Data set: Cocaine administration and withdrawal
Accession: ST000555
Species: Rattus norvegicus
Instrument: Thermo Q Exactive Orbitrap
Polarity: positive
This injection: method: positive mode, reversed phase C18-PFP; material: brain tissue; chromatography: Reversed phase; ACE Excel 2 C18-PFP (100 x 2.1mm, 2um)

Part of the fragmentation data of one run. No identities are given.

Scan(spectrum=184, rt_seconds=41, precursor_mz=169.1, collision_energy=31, mz=[56.1, 74.1, 75.2, 76.2, 77.1, 78.1, 100.1, 102.1, 123.1, 133.0, 134.0, 141.2, 150.1, 151.1, 152.1], h=[7, 40, 3, 1, 18, 100, 1, 3, 4, 1, 6, 2, 2, 29, 79])

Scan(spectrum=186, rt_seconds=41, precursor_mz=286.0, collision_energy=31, mz=[268.0], h=[100])

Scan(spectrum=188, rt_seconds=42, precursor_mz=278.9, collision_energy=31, mz=[145.1, 149.1, 181.0, 205.0, 225.1, 243.0, 260.9], h=[2, 1, 2, 3, 2, 4, 100])

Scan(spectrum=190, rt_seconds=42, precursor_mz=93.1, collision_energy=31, mz=[57.1, 75.2], h=[8, 100])

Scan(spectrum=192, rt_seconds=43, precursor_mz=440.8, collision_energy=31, mz=[224.8, 261.0, 278.8, 324.3, 324.9, 342.7, 386.9, 422.8], h=[2, 80, 58, 4, 24, 8, 1, 100])

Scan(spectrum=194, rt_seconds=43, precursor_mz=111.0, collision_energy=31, mz=[54.3, 55.1, 56.4, 67.2, 68.1, 69.1, 81.1, 82.2, 83.1, 84.1, 91.0, 93.1, 101.3, 103.1, 111.3], h=[2, 3, 2, 17, 22, 53, 7, 41, 100, 15, 5, 64, 26, 14, 27])

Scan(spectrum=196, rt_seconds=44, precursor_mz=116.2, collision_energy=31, mz=[70.1, 71.1, 116.1], h=[100, 2, 1])

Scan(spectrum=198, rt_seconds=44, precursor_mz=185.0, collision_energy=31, mz=[57.1, 75.1, 86.1, 87.2, 93.1, 110.1, 125.1, 138.1, 139.2, 149.1, 156.1, 157.2, 166.1, 167.1], h=[2, 5, 12, 2, 100, 6, 3, 2, 4, 1, 4, 2, 3, 8])

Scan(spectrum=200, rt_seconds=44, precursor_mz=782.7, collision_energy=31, mz=[440.0, 457.2, 501.4, 627.2, 682.6, 724.2, 764.3], h=[14, 16, 100, 12, 68, 15, 15])

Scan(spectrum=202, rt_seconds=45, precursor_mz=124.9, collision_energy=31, mz=[56.9, 58.2, 67.2, 68.2, 69.2, 78.0, 80.5, 81.3, 82.1, 83.1, 84.1, 88.9, 94.2, 95.3, 96.1, 97.1, 98.4, 106.2, 107.2, 108.2, 109.2, 111.9], h=[2, 4, 17, 8, 11, 6, 13, 50, 57, 18, 2, 4, 8, 23, 57, 100, 6, 42, 89, 8, 18, 5])

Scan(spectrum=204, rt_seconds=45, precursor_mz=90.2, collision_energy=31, mz=[72.2], h=[100])

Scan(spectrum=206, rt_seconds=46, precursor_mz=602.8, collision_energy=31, mz=[224.8, 261.0, 279.0, 288.8, 324.9, 342.3, 342.9, 351.3, 384.7, 422.8, 440.8, 485.8, 486.7, 503.7, 504.6, 584.8], h=[1, 19, 4, 3, 79, 4, 7, 1, 1, 32, 10, 14, 100, 6, 23, 25])

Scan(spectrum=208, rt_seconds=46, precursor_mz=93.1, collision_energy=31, mz=[57.1, 75.1], h=[9, 100])

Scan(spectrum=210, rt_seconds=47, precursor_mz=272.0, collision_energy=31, mz=[93.1, 254.9], h=[6, 100])

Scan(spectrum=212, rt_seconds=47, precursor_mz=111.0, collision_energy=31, mz=[55.2, 57.2, 67.3, 68.2, 69.1, 70.1, 81.3, 82.1, 83.2, 84.2, 91.0, 93.1, 94.0, 95.2, 101.4, 111.2], h=[15, 1, 9, 13, 50, 2, 2, 20, 99, 3, 5, 100, 1, 1, 3, 11])

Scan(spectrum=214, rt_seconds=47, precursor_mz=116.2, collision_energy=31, mz=[70.1, 71.1, 116.1], h=[100, 1, 1])

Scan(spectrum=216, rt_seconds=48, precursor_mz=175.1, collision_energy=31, mz=[70.1, 112.1, 115.1, 116.2, 129.0, 130.2, 139.9, 157.1, 158.1], h=[3, 100, 3, 3, 75, 2, 2, 26, 3])

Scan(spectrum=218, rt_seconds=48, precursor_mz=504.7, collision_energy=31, mz=[237.3, 265.2, 270.7, 282.0, 283.1, 325.0, 341.3, 342.3, 346.2, 358.2, 366.3, 375.2, 406.0, 407.0, 412.1, 421.1, 434.2, 460.0, 469.1, 473.0, 475.2, 486.5], h=[10, 11, 8, 65, 7, 60, 6, 6, 10, 3, 6, 8, 100, 39, 15, 4, 4, 3, 12, 10, 31, 53])

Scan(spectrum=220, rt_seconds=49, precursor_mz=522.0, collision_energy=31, mz=[163.1, 288.9, 324.9, 342.2, 342.8, 484.9, 485.8, 486.6, 503.9, 504.8], h=[1, 1, 66, 2, 8, 1, 12, 100, 3, 13])

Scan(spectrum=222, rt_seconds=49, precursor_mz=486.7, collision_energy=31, mz=[223.1, 233.1, 235.3, 238.5, 301.2, 305.0, 313.3, 318.2, 324.7, 325.3, 340.2, 358.5, 372.6, 389.4, 394.0, 425.3, 450.0, 451.3, 457.3, 467.2, 468.3, 469.1], h=[10, 13, 7, 17, 7, 12, 13, 6, 100, 43, 14, 14, 13, 11, 21, 10, 13, 18, 7, 20, 34, 24])

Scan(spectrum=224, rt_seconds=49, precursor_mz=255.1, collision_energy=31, mz=[123.2], h=[100])

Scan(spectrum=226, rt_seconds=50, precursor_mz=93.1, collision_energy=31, mz=[57.1, 75.1], h=[7, 100])

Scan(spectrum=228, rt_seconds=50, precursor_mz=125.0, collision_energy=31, mz=[55.1, 57.2, 62.2, 63.0, 67.6, 69.2, 79.1, 80.1, 81.1, 82.1, 83.1, 94.0, 96.1, 97.2, 98.0, 105.0, 106.1, 107.0, 108.0, 110.3, 121.2, 125.1], h=[2, 4, 4, 2, 6, 17, 16, 6, 41, 21, 8, 1, 32, 76, 6, 1, 23, 100, 20, 3, 2, 12])

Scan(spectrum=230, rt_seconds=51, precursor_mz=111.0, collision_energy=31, mz=[55.2, 57.1, 58.2, 65.1, 67.1, 68.2, 69.1, 81.5, 82.2, 83.1, 84.2, 88.7, 90.1, 91.2, 93.1, 94.2, 95.2, 103.4, 111.0], h=[7, 2, 2, 1, 15, 11, 49, 6, 4, 100, 4, 3, 2, 2, 82, 7, 7, 2, 26])

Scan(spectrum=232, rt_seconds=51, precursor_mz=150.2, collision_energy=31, mz=[73.3, 79.0, 85.4, 90.1, 93.7, 94.3, 102.1, 103.1, 104.0, 107.0, 108.0, 109.1, 114.2, 115.1, 121.1, 122.2, 123.1, 131.1, 132.0, 133.2, 134.1, 150.1], h=[4, 4, 4, 8, 6, 5, 5, 13, 12, 19, 6, 8, 3, 4, 27, 9, 36, 63, 100, 39, 5, 78])

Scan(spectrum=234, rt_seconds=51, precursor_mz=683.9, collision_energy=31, mz=[204.1, 222.6, 249.6, 285.4, 306.1, 324.9, 341.2, 342.8, 383.3, 429.1, 451.0, 486.2, 486.8, 489.2, 503.8, 504.8, 547.3, 583.4, 613.3, 648.8, 665.1, 667.0], h=[1, 1, 3, 3, 6, 54, 24, 2, 2, 41, 1, 26, 100, 5, 13, 72, 2, 3, 3, 46, 5, 28])

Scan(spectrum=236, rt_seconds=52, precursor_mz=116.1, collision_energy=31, mz=[70.1, 84.2, 97.1, 98.1, 116.2], h=[100, 2, 4, 2, 1])

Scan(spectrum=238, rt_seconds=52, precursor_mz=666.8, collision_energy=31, mz=[333.2, 379.1, 445.5, 463.5, 464.3, 465.2, 467.2, 486.7, 488.7, 504.6, 505.2, 507.0, 531.1, 533.3, 549.8, 551.2, 570.1, 619.1, 624.3, 648.1, 656.7], h=[8, 27, 33, 10, 15, 32, 22, 33, 13, 25, 25, 18, 33, 21, 55, 28, 9, 78, 19, 100, 7])

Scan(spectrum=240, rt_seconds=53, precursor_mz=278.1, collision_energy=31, mz=[260.2], h=[100])

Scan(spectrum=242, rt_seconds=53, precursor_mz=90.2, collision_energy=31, mz=[61.2, 62.0, 72.1, 73.2], h=[13, 21, 100, 2])

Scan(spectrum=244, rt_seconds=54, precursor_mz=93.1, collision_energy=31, mz=[57.1, 75.2], h=[7, 100])

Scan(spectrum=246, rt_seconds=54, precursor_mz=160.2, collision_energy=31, mz=[55.2, 60.1, 61.2, 83.1, 101.1, 102.1, 114.1, 141.0, 142.1, 143.1], h=[2, 73, 3, 8, 100, 4, 1, 1, 2, 3])

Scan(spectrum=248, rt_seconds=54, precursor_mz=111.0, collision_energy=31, mz=[55.1, 56.8, 65.1, 67.1, 68.2, 69.2, 71.0, 81.2, 82.2, 83.0, 84.1, 92.1, 93.1, 93.9, 95.2, 96.1, 103.2, 111.1], h=[8, 2, 4, 28, 12, 34, 3, 2, 8, 90, 9, 2, 100, 1, 7, 3, 7, 18])

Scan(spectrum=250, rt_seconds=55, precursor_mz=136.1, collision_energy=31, mz=[57.1, 73.1, 75.9, 79.1, 81.1, 89.2, 90.2, 91.0, 93.2, 94.1, 95.2, 99.2, 103.3, 107.1, 108.1, 109.0, 113.8, 117.2, 118.1, 119.1, 136.2], h=[1, 7, 1, 5, 1, 82, 13, 9, 18, 3, 2, 3, 3, 100, 21, 5, 9, 14, 17, 14, 97])

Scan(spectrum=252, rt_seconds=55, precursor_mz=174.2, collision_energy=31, mz=[70.1, 99.1, 112.2, 114.1, 155.3, 155.9], h=[5, 1, 3, 100, 3, 10])

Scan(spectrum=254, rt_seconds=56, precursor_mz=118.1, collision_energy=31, mz=[72.1], h=[100])

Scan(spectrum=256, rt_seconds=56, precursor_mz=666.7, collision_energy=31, mz=[217.0, 248.9, 285.9, 312.4, 342.1, 446.2, 458.2, 461.3, 469.9, 474.2, 519.5, 548.8, 550.2, 567.9, 612.5, 649.4], h=[33, 46, 43, 100, 18, 70, 16, 90, 54, 27, 80, 27, 69, 73, 18, 52])

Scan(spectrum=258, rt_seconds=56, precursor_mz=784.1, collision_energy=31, mz=[271.0, 288.8, 324.9, 342.7, 450.7, 485.8, 486.7, 503.9, 504.7, 648.6, 666.8], h=[6, 7, 100, 3, 1, 9, 71, 2, 5, 14, 6])

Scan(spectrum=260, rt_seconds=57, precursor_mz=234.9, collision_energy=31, mz=[72.1, 118.2, 179.1, 191.1, 216.9], h=[3, 100, 2, 2, 6])

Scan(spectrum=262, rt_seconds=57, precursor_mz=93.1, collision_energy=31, mz=[57.3, 75.1], h=[22, 100])

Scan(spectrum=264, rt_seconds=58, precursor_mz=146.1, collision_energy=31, mz=[60.2, 86.1, 87.1, 88.1, 99.2, 100.2, 104.1, 105.2, 111.1, 127.1, 128.2, 129.1, 130.1, 146.2], h=[14, 28, 100, 3, 3, 1, 74, 2, 3, 11, 97, 52, 1, 2])

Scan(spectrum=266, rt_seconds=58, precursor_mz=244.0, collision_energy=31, mz=[112.1], h=[100])

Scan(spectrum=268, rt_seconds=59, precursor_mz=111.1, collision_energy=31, mz=[82.2, 83.1, 84.1, 84.7, 94.0, 111.0], h=[24, 62, 100, 14, 63, 16])

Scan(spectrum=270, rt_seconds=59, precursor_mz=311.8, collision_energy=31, mz=[118.1, 164.1, 195.2, 218.9, 221.1, 261.1, 264.9, 278.8, 293.1, 294.1], h=[100, 2, 3, 2, 2, 2, 2, 2, 2, 1])

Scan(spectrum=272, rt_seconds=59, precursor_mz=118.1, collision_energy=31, mz=[72.1], h=[100])

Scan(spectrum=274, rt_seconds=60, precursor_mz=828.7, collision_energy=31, mz=[342.3, 486.7, 487.3, 510.5, 546.6, 587.2, 648.8, 730.3, 746.4, 805.4, 810.3], h=[90, 100, 16, 39, 36, 28, 86, 34, 64, 33, 81])

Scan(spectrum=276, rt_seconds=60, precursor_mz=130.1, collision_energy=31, mz=[84.1, 112.0, 130.1], h=[100, 19, 2])

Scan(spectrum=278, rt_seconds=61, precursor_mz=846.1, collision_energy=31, mz=[325.0, 386.2, 486.2, 487.0, 556.2, 628.5, 631.6, 648.8, 666.8, 685.0, 690.8, 696.6, 697.3, 747.3, 756.9, 810.7, 815.7, 825.7, 826.8, 828.7], h=[22, 4, 42, 34, 11, 17, 5, 100, 33, 8, 11, 1, 8, 8, 10, 24, 14, 3, 15, 36])

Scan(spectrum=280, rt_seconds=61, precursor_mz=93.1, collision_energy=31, mz=[57.1, 75.1], h=[7, 100])

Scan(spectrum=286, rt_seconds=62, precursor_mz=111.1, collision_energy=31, mz=[55.1, 57.0, 67.2, 68.2, 69.1, 70.4, 81.1, 82.1, 83.2, 84.2, 88.1, 91.1, 93.0, 94.2, 95.2, 102.2, 103.2, 111.2], h=[11, 2, 19, 21, 38, 2, 8, 19, 74, 9, 3, 3, 100, 5, 2, 8, 3, 9])

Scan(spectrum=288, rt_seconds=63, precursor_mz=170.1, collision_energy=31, mz=[124.1, 153.0], h=[100, 24])

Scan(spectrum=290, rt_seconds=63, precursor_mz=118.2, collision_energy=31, mz=[72.1, 100.1], h=[100, 3])

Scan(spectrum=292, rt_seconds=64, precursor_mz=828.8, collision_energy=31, mz=[270.7, 289.3, 323.6, 324.6, 486.9, 489.3, 499.4, 505.1, 646.1, 647.9, 649.1, 737.2, 802.7, 809.2, 810.5, 811.3], h=[14, 8, 19, 19, 62, 12, 11, 22, 42, 31, 38, 14, 32, 100, 15, 58])

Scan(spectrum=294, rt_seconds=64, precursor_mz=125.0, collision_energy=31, mz=[68.5, 69.2, 77.0, 80.9, 82.0, 96.1, 97.1, 98.1, 106.0, 107.1, 125.0], h=[3, 1, 1, 2, 1, 1, 100, 11, 4, 6, 5])

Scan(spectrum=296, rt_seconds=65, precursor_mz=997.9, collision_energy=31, mz=[325.0, 451.0, 486.3, 486.9, 489.9, 491.8, 504.7, 648.3, 648.9, 655.0, 666.6, 667.2, 774.6, 810.6, 811.3, 828.2, 828.8, 898.9, 906.6, 912.9, 973.0, 979.0], h=[100, 5, 96, 78, 3, 4, 10, 31, 71, 5, 33, 10, 3, 19, 5, 17, 47, 3, 12, 4, 5, 5])

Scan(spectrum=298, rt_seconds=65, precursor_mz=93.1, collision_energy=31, mz=[57.1, 75.2], h=[6, 100])

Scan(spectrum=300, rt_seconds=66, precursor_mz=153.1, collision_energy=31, mz=[102.2, 107.1, 136.0], h=[1, 34, 100])

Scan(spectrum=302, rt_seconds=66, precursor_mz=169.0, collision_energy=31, mz=[107.2, 123.1, 124.2, 126.0, 141.0, 142.1, 151.1, 152.0, 153.1, 169.2], h=[1, 2, 7, 4, 100, 4, 14, 26, 5, 2])

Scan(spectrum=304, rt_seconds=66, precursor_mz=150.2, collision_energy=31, mz=[102.1, 104.1, 133.0, 134.0], h=[1, 34, 100, 3])

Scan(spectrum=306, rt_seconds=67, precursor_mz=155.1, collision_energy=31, mz=[56.2, 102.2, 107.2, 108.1, 109.2, 136.2, 137.1, 138.1], h=[1, 1, 9, 28, 26, 8, 100, 83])

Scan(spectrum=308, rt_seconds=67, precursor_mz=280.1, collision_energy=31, mz=[262.1], h=[100])

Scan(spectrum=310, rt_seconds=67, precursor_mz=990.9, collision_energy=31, mz=[325.3, 485.2, 486.4, 487.0, 649.1, 811.3, 818.2, 925.0, 973.1], h=[33, 41, 82, 67, 53, 83, 100, 86, 62])

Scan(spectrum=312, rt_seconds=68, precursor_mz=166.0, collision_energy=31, mz=[131.1, 148.9], h=[2, 100])
